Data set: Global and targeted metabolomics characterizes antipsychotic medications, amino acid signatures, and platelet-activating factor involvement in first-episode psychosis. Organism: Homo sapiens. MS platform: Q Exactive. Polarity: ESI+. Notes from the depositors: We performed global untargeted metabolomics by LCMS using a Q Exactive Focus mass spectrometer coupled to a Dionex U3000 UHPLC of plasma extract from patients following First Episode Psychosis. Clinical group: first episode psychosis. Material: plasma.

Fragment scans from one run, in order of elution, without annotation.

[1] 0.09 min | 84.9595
53.003 4 | 56.965 100 | 71.952 12 | 84.960 23

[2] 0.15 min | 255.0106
50.016 3 | 51.023 3 | 55.935 4 | 56.965 100 | 57.070 3 | 73.991 6 | 74.976 3 | 152.040 3 | 213.986 3 | 231.995 28 | 236.071 3 | 250.006 47

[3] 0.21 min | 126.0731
56.965 100 | 71.952 12 | 84.960 88 | 93.037 13 | 102.970 31 | 120.981 18

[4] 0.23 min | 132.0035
53.003 6 | 55.935 73 | 56.965 6 | 62.929 12 | 71.929 26 | 72.937 55 | 86.096 16 | 88.022 15 | 90.903 11 | 90.948 100 | 97.008 96 | 99.003 41 | 107.951 13 | 108.958 61 | 113.964 22 | 122.019 57 | 125.961 30 | 126.924 5

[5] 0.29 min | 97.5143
55.935 100 | 56.943 8 | 56.965 86 | 72.937 90 | 87.004 7 | 90.948 42

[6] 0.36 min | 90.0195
55.935 21 | 56.965 100 | 62.937 2 | 72.081 3 | 72.937 13 | 87.917 3

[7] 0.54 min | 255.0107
51.023 9 | 55.935 3 | 56.965 100 | 57.070 2 | 73.991 6 | 74.975 3 | 85.883 3 | 95.049 4 | 141.001 2 | 143.894 2 | 231.995 37 | 250.006 43

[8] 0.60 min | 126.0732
56.965 100 | 71.952 12 | 84.960 77 | 93.037 12 | 102.970 31 | 120.981 19

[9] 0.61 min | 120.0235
56.965 16 | 91.054 7 | 91.922 4 | 93.070 4 | 97.008 100 | 114.971 5 | 120.023 39

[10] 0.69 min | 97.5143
54.938 5 | 55.935 100 | 56.943 10 | 56.965 92 | 72.937 97 | 87.004 5 | 90.948 32 | 91.924 5

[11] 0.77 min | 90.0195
55.935 18 | 56.965 100 | 60.958 3 | 72.937 22

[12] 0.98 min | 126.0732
56.965 100 | 71.952 13 | 84.960 84 | 93.037 14 | 102.970 28 | 120.981 16

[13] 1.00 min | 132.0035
55.935 75 | 56.965 5 | 57.935 4 | 62.929 6 | 71.929 20 | 72.937 100 | 86.096 5 | 88.021 10 | 90.903 8 | 90.948 73 | 97.008 70 | 99.003 35 | 107.950 6 | 108.958 15 | 113.964 34 | 122.019 44 | 125.961 8

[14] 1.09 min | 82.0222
56.965 100 | 58.998 15 | 71.029 33 | 77.008 13 | 80.034 17

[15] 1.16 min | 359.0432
62.982 18 | 96.922 12 | 112.896 4 | 114.893 4 | 132.003 10 | 134.018 2 | 146.019 2 | 189.061 3 | 199.990 9 | 204.024 7 | 226.005 2 | 232.896 3 | 255.032 3 | 257.048 4 | 269.048 21 | 270.051 2 | 301.038 5 | 359.043 100

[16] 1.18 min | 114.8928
51.051 5 | 70.065 10 | 72.015 5 | 91.923 9 | 114.893 100

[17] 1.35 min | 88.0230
50.011 3 | 56.965 100 | 60.045 14

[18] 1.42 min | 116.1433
53.003 6 | 55.055 3 | 56.965 14 | 57.070 3 | 69.070 2 | 70.065 100 | 71.069 6 | 74.931 7 | 80.058 6 | 93.037 2 | 116.143 27

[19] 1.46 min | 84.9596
53.003 6 | 56.965 100 | 71.952 6 | 80.964 3 | 84.960 23

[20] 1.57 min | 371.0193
56.050 8 | 56.965 7 | 58.065 5 | 63.942 40 | 80.945 11 | 91.057 7 | 115.970 7 | 116.966 100 | 117.966 6 | 131.953 7 | 141.998 12 | 197.077 10 | 215.087 19 | 267.046 14 | 311.035 6 | 337.014 23 | 355.025 31 | 371.020 22

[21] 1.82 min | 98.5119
55.935 60 | 56.965 100 | 58.024 8 | 72.937 77 | 87.004 15 | 90.948 20 | 90.957 9

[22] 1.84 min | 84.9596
53.919 3 | 56.965 100 | 71.952 13 | 84.960 23

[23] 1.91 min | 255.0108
51.023 11 | 53.039 5 | 56.965 100 | 60.085 3 | 73.991 5 | 74.975 3 | 75.082 3 | 95.049 3 | 101.932 3 | 231.995 35 | 250.006 40

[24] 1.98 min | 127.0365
55.055 8 | 56.965 100 | 71.952 10 | 75.026 5 | 82.065 2 | 84.960 63 | 93.037 29 | 102.970 25 | 120.981 15

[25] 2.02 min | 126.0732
56.965 100 | 71.952 12 | 74.975 2 | 75.026 2 | 79.021 2 | 84.960 70 | 93.037 21 | 102.970 32 | 120.981 19

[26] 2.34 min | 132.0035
53.003 6 | 55.935 19 | 56.965 4 | 69.070 4 | 71.929 4 | 72.937 15 | 86.096 100 | 87.100 4 | 88.021 6 | 90.903 6 | 90.948 23 | 97.008 30 | 99.003 13 | 107.950 3 | 108.958 13 | 113.964 5 | 122.019 18 | 125.961 5

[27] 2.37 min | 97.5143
53.939 4 | 55.935 67 | 56.942 4 | 56.965 100 | 72.937 64 | 87.004 6 | 90.948 25

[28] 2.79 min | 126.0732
56.965 100 | 71.952 15 | 75.026 2 | 79.021 3 | 84.960 84 | 93.037 22 | 102.970 31 | 120.981 18

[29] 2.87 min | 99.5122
53.003 11 | 55.055 93 | 55.934 2 | 83.085 100

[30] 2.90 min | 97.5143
53.939 3 | 55.935 69 | 56.943 4 | 56.965 100 | 70.942 2 | 71.940 3 | 72.937 70 | 87.004 13 | 90.948 40
